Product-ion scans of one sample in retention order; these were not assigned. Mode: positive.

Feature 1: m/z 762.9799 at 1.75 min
104.1071:5 184.0743:5 460.2189:2 478.3121:5 485.2472:3 486.2571:1 497.3362:2 510.3346:1 515.3074:11 515.8021:2 518.3183:2 518.3561:1 519.3181:1 519.3383:2 522.3370:2 522.3580:1 528.3281:3 544.3237:2 544.3531:2 598.1701:1 598.1995:2 600.1255:1 658.2797:2 703.2471:3 703.2841:5 703.3009:2 703.3348:4 762.9734:100

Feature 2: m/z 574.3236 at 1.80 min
119.0858:20 149.0230:39 184.0739:7 205.0860:29 279.1600:82 289.1468:4 421.2000:18 423.2190:14 539.2816:5 557.2909:100 574.3227:59

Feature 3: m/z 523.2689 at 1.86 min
104.1073:22 105.1104:6 124.9997:6 184.0733:100 185.0758:31 340.2927:6 505.3497:64 521.6967:4

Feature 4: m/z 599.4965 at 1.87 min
59.0629:7 319.1941:100 599.4973:62

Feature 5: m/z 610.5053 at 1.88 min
279.2305:12 389.3403:9 403.3541:7 435.3451:9 523.3586:9 539.4421:8 557.4531:47 575.4656:100 593.4734:77 610.5043:33

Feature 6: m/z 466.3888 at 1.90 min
145.1062:5 175.1496:4 221.1302:7 224.1543:4 235.1494:8 236.1563:15 277.2207:6 279.2331:9 283.2377:4 301.2515:6 314.1452:4 319.2697:7 329.2330:5 329.2543:7 331.1411:5 332.1456:5 377.3136:4 385.3331:5 385.3558:4 387.3213:8 389.3426:47 403.3562:100 413.3411:89 431.3523:95 449.3651:85 466.3830:68

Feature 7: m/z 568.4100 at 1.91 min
184.0725:14 492.3448:5 510.3536:100 568.4063:14

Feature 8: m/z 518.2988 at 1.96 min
104.1065:8 146.9808:5 313.2716:7 459.2458:100

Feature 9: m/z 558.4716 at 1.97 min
189.1627:5 207.1747:8 225.1859:12 245.2228:9 261.2034:11 263.2350:16 281.2467:100 299.2585:20 317.2678:48 469.4157:5 505.4260:34 523.4359:55 541.3283:4 541.4490:29 558.4676:59

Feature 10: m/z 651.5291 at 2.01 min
59.0632:7 143.1521:3 184.0752:2 219.1718:1 522.3549:8 533.3453:1 539.2095:1 544.3525:2 591.2941:3 595.2639:2 651.5272:100

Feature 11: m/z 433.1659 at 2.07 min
57.0729:5 147.0219:8 147.1169:18 159.0777:5 215.1442:11 223.0511:20 243.1721:4 244.9984:24 271.2039:11 279.1151:18 321.0299:48 335.1779:26 377.0909:100 416.2131:9

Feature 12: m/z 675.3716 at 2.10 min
70.0666:3 112.0886:5 143.1169:3 143.1532:4 144.1120:4 144.1546:5 145.1076:39 184.0767:2 532.3249:2 615.1763:3 615.3141:4 615.3442:2 639.4470:2 639.4629:3 658.4619:3 675.3765:100

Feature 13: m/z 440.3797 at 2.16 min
89.0610:4 133.0852:5 134.0866:5 135.0889:5 151.0951:2 177.1106:3 180.9824:3 195.1203:2 239.1482:15 240.1527:26 241.1538:33 320.2032:6 377.3457:5 387.3253:7 404.3832:4 405.3355:10 422.3853:6 423.3528:40 440.3848:100

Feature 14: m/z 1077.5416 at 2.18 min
531.2715:18 546.3539:19 547.2704:11 547.3612:16 548.3000:12 589.3275:100

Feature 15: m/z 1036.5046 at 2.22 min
397.1995:6 506.3580:9 531.2720:100 548.3005:45 1036.5077:50

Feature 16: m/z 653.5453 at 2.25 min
59.0632:6 123.0915:2 184.0723:1 295.1945:6 296.1964:4 355.2144:1 356.2407:1 396.2867:1 397.2749:1 524.3758:2 551.4360:3 552.4372:14 553.2365:1 593.3121:1 593.4043:2 593.4481:1 612.4615:3 635.4092:2 651.4657:1 653.5388:100

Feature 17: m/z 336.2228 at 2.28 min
295.1960:100 319.0839:5

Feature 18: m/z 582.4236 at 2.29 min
184.0735:19 506.3616:5 524.3720:100 582.4218:18

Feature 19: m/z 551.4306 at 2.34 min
59.0618:6 104.1086:4 119.0856:15 184.0718:26 236.1446:6 237.1610:11 238.1649:5 295.1971:24 414.1957:6 491.1517:7 491.2827:10 497.4194:4 506.3743:5 507.3573:10 507.3877:4 516.4459:5 521.2582:5 522.2472:6 533.4125:5 533.4614:4 534.2900:100

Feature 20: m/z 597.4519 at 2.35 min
104.1079:2 155.1068:1 184.0704:2 317.1230:1 319.1158:3 407.3731:1 407.3815:1 415.3560:1 417.3774:2 419.3490:2 421.3712:2 433.3553:1 437.3521:1 510.3655:4 524.3673:21 525.3730:3 525.4641:4 526.4822:1 537.2087:2 543.4635:1 544.4819:5 561.4823:24 562.4886:6 577.4919:1 579.4254:2 579.4947:25 580.5069:2 597.4513:100

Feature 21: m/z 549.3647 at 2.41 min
119.0858:10 120.0890:4 133.0643:3 398.2002:3 489.2797:9 490.2878:27 532.2752:63 549.3611:100

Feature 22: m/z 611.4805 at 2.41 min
184.0727:7 506.3613:6 524.3713:100 558.4583:8 576.4726:17 594.4750:15

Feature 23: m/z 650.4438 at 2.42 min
184.0717:12 506.3662:6 524.3707:100 650.4485:74

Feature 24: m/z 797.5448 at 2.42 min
104.1074:7 184.0733:9 487.2808:17 488.2813:8 524.3688:72 525.3744:38 546.3528:99 547.3534:41 548.3502:8 797.5374:100

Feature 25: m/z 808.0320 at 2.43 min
487.2758:22 546.3511:100 547.3544:17 808.0333:18

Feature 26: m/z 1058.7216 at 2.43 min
506.3550:1 524.3689:8 525.3818:1 546.3525:4 797.0408:1 1047.7286:23 1048.7280:7 1055.8419:1 1058.7190:100

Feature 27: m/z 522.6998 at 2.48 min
104.1074:20 124.9985:5 184.0726:100 403.2137:7 459.2167:26 460.2243:5 477.2265:5 487.4101:5 491.7925:11 492.2969:7 500.7962:10 501.2988:9 504.3444:40 504.4167:12 505.4247:12 506.3604:10

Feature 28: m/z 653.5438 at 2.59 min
525.1803:9 581.2408:37 637.3045:100 653.5407:21

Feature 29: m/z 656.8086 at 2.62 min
525.1830:9 526.1874:5 527.1852:11 528.1946:4 581.2396:31 582.2458:14 583.2482:43 584.2494:28 637.3051:88 638.3091:14 639.3131:100 640.3140:91 654.3249:11 656.8066:24

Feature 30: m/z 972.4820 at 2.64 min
581.2417:15 637.3055:100 638.3089:20 654.3320:32 655.3339:7 972.4816:20

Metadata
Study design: Untargeted lipidomics compares hepatic lipid profiles of wild type and knockout mice fed a high fat diet for 10 weeks. Each sample pooled liver tissue from three mice of the same group.
Method: QTOF positive mode
Run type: pooled QC
Study: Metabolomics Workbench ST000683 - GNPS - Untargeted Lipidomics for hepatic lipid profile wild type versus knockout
